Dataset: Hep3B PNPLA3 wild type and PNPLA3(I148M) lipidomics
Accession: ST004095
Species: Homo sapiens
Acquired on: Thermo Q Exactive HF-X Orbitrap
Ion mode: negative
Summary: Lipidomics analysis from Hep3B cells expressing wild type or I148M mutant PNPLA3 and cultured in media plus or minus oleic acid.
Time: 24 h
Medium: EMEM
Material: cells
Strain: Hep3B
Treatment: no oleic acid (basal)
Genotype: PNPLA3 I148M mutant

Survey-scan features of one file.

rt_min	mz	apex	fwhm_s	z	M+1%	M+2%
16.46	1180.7939	4.8e6	6	1	67	27
16.46	1248.7805	6.0e5	6	1	76	27
16.49	871.6917	3.3e5	19	-	-	-
16.50	692.6201	3.9e5	5	1	49	10
16.54	678.6044	1.9e6	5	1	48	12
16.54	842.6731	1.4e6	7	1	55	17
16.54	746.5879	8.5e5	5	1	50	18
16.70	692.6202	1.8e7	5	1	49	12
16.70	760.6077	1.2e7	6	1	51	13
16.70	682.5914	1.6e6	6	1	46	36
16.70	709.6107	1.1e6	6	1	41	10
16.70	646.6141	9.9e5	5	1	40	10
16.70	676.6249	5.4e5	5	1	39	10
16.72	806.6013	8.5e5	8	1	61	24
16.72	1018.7416	6.6e5	6	1	72	19
16.76	845.6758	3.1e6	17	1	52	14
16.76	1011.8712	5.9e5	6	1	71	25
16.76	1079.8583	4.5e5	6	1	76	26
16.78	872.6840	1.1e6	6	1	53	17
16.84	882.7044	3.8e5	6	1	61	21
16.87	650.6097	6.2e5	5	1	49	10
16.87	718.5978	4.6e5	4	1	44	-
16.88	666.6046	8.5e6	5	1	46	12
16.88	734.5922	6.7e6	5	1	47	12
16.88	656.5758	9.6e5	5	1	44	36
16.88	683.5945	6.3e5	5	1	46	-
16.88	780.5821	4.8e5	5	1	50	17
16.88	620.5986	4.7e5	5	1	34	9
16.96	826.6339	3.7e5	8	1	45	15
17.05	874.6338	6.4e5	6	1	56	30
17.07	856.6887	1.1e7	5	1	55	16
17.07	924.6762	2.5e6	5	1	54	18
17.07	810.6824	7.2e5	5	1	55	13
17.11	692.6201	1.9e7	5	1	47	13
17.11	760.6076	1.3e7	5	1	50	14
17.11	682.5914	1.5e6	6	1	47	35
17.11	646.6141	9.3e5	5	1	48	14
17.13	709.6105	1.0e6	6	1	50	14
17.13	806.5977	8.4e5	6	1	66	23
17.13	885.7070	5.0e5	17	1	59	19
17.23	706.6357	4.8e5	6	1	54	13
17.23	774.6229	4.8e5	6	1	46	16
17.28	850.6332	2.4e6	6	1	55	15
17.33	799.6676	4.4e5	14	1	49	18
17.33	995.6659	4.0e5	15	1	55	20
17.34	859.6913	1.3e7	15	1	52	16
17.34	927.6786	1.3e6	15	1	51	18
17.34	1011.8712	1.2e6	6	1	68	24
17.34	1079.8582	9.1e5	6	1	69	26
17.34	800.6178	7.1e5	12	1	53	17
17.43	680.6199	4.0e6	8	1	47	13
17.43	748.6074	3.1e6	8	1	49	13
17.44	670.5912	3.7e5	7	1	52	35
17.44	826.6332	3.3e5	7	1	44	18
17.49	1310.1206	4.1e5	6	1	84	45
17.62	706.6359	3.7e5	5	1	49	13
17.68	720.6513	8.3e5	5	1	47	11
17.68	788.6391	6.6e5	5	1	46	12
17.89	694.6358	2.7e7	5	1	48	13
17.89	762.6234	1.4e7	5	1	49	13
17.89	684.6070	2.1e6	6	1	52	38
17.89	711.6261	1.4e6	5	1	42	12
17.89	648.6301	1.4e6	5	1	40	11
17.89	808.6133	1.3e6	5	1	57	21
17.89	678.6409	1.2e6	5	1	44	10
17.92	884.7201	5.0e5	5	1	60	-
18.07	828.6494	6.9e5	7	1	55	16
18.21	1369.9168	7.3e5	9	1	86	37
18.32	1395.9322	1.4e6	8	1	82	39
18.33	708.6516	6.7e5	6	1	55	15
18.33	776.6390	3.8e5	6	1	65	22
18.42	1421.9485	1.4e6	8	1	81	41
18.53	1447.9638	6.5e5	10	1	89	47
18.59	680.6565	5.9e5	4	1	48	14
18.63	1371.9323	6.6e5	12	1	83	41
18.66	722.6672	7.3e5	8	1	48	15
18.67	790.6548	3.4e5	8	1	51	19
18.72	1397.9478	2.1e6	10	1	86	41
18.72	1419.9301	4.0e5	8	1	82	-
18.81	1423.9638	2.9e6	9	1	89	41
18.81	1445.9458	5.2e5	9	1	82	-
18.81	859.5878	3.7e5	90	-	-	-
18.89	1449.9795	1.6e6	10	1	89	44
19.10	1399.9635	1.1e6	11	1	86	40
19.16	1447.9620	4.9e5	11	1	97	-
19.17	1425.9797	2.7e6	10	1	86	44
19.25	1451.9955	2.2e6	10	1	91	41
19.25	1473.9772	3.8e5	10	1	91	-
19.53	1401.9791	4.2e5	14	1	90	41
19.59	1427.9945	7.3e5	13	1	87	39
19.62	1454.0095	5.8e5	12	1	83	40
19.68	226.9781	1.4e6	119	1	5	-
19.68	368.9614	5.2e5	35	1	8	-
19.69	271.0159	7.9e5	66	-	-	-
19.69	848.7712	3.5e5	4	1	50	27
19.71	378.9183	3.3e5	11	-	-	-
19.93	228.9054	7.0e5	238	-	-	-
19.94	1403.9946	5.3e5	11	1	80	42
19.97	452.9226	3.9e5	20	1	9	-
19.99	248.9721	4.3e5	45	-	-	-
20.17	520.9099	2.0e6	34	1	9	3
20.18	384.9352	3.0e6	36	1	7	2
20.18	378.9183	3.7e5	16	-	-	-
20.24	875.7348	5.0e5	5	1	60	21
20.27	242.9433	6.9e5	27	1	5	-
20.30	310.9310	4.5e5	15	-	-	-
20.43	329.0325	4.0e5	26	-	-	-
20.49	384.9353	3.5e6	24	-	-	-
20.49	520.9099	2.6e6	22	1	9	-
20.49	368.9614	5.7e5	24	1	12	-
20.52	452.9227	4.5e5	23	-	-	-
20.57	248.9724	3.3e5	9	-	-	-
20.73	903.7661	1.1e6	4	1	63	22
20.76	877.7504	1.3e6	5	1	53	18
20.78	851.7348	3.3e5	5	1	56	-
20.81	264.9343	7.1e5	14	-	-	-
20.82	249.9635	1.8e6	17	-	-	-
20.84	232.9863	4.9e5	110	-	-	-
21.08	813.5976	3.4e5	13	1	51	13
21.15	520.9099	2.9e6	23	-	-	-
21.15	368.9614	6.3e5	23	-	-	-
21.15	527.4668	4.1e5	57	1	40	-
21.17	248.9602	3.9e7	16	-	-	-
21.17	384.9352	3.9e6	24	-	-	-
21.19	316.9477	1.2e6	14	-	-	-
21.22	905.7818	3.6e5	5	1	51	-
21.25	264.9343	7.1e5	11	1	6	-
21.43	813.5980	3.8e5	11	1	49	15
21.50	294.9501	4.3e5	27	-	-	-
21.58	504.9364	3.3e5	25	-	-	-
21.62	520.9100	2.5e6	27	-	-	-
21.62	368.9615	5.5e5	28	-	-	-
21.80	202.9284	4.3e5	42	-	-	-
21.82	481.4626	3.4e5	199	-	-	-
21.83	520.9100	1.2e6	4	1	8	-
21.96	329.0326	3.9e5	186	-	-	-
21.99	248.9602	1.8e7	41	1	5	1
21.99	384.9353	2.6e6	40	1	7	-
21.99	520.9100	2.3e6	35	1	8	3
21.99	368.9615	4.3e5	35	1	9	-
22.18	797.6027	3.6e5	14	1	52	-
23.32	701.5842	3.3e5	193	-	-	-
23.33	745.6106	2.1e6	195	1	53	-
23.35	729.6157	1.8e6	194	1	51	-
23.38	499.4356	3.4e5	186	-	-	-
23.94	527.4670	5.4e5	186	-	-	-
24.27	212.9105	5.9e5	255	-	-	-
24.30	725.6419	6.1e5	194	-	-	-
24.33	555.4989	4.0e5	186	-	-	-
24.51	798.6062	3.6e5	135	-	-	-
24.92	813.5980	9.6e5	153	1	54	-
24.92	797.6028	7.1e5	99	-	-	-
24.92	859.5878	4.7e5	98	1	62	25
25.03	588.8977	4.8e5	5	1	12	-
25.03	236.9300	3.3e5	8	-	-	-
25.04	316.9478	2.2e6	5	1	6	2
25.04	452.9227	8.1e5	5	1	7	2
25.04	332.9219	5.1e5	5	1	4	8
25.04	400.9091	3.6e5	5	1	6	-
25.04	468.8965	3.3e5	4	-	-	-
25.06	226.9657	1.0e6	5	1	12	15
25.06	310.9311	7.0e5	6	1	5	-
25.06	294.9532	6.3e5	6	1	15	14
25.06	378.9183	5.4e5	6	1	5	-
25.06	362.9410	4.8e5	6	1	18	13
25.06	264.9344	3.9e5	5	-	-	-
25.07	242.9434	1.0e6	7	1	4	2
25.19	231.9314	1.1e6	8	-	-	-
25.19	235.9258	9.7e5	10	-	-	-
25.19	304.9140	6.3e5	15	1	6	4
25.19	539.7870	6.1e5	4	1	24	9
25.19	210.8836	4.3e5	8	1	4	72
25.68	231.9314	3.6e6	4	-	-	-
25.68	235.9258	2.8e6	4	1	5	2
25.68	511.7920	1.2e6	7	-	-	-
25.68	348.8591	6.9e5	4	-	-	-
25.68	249.9779	5.5e5	4	1	6	-
25.68	210.8836	4.2e5	4	-	-	-
25.68	232.9308	3.7e5	4	1	18	-
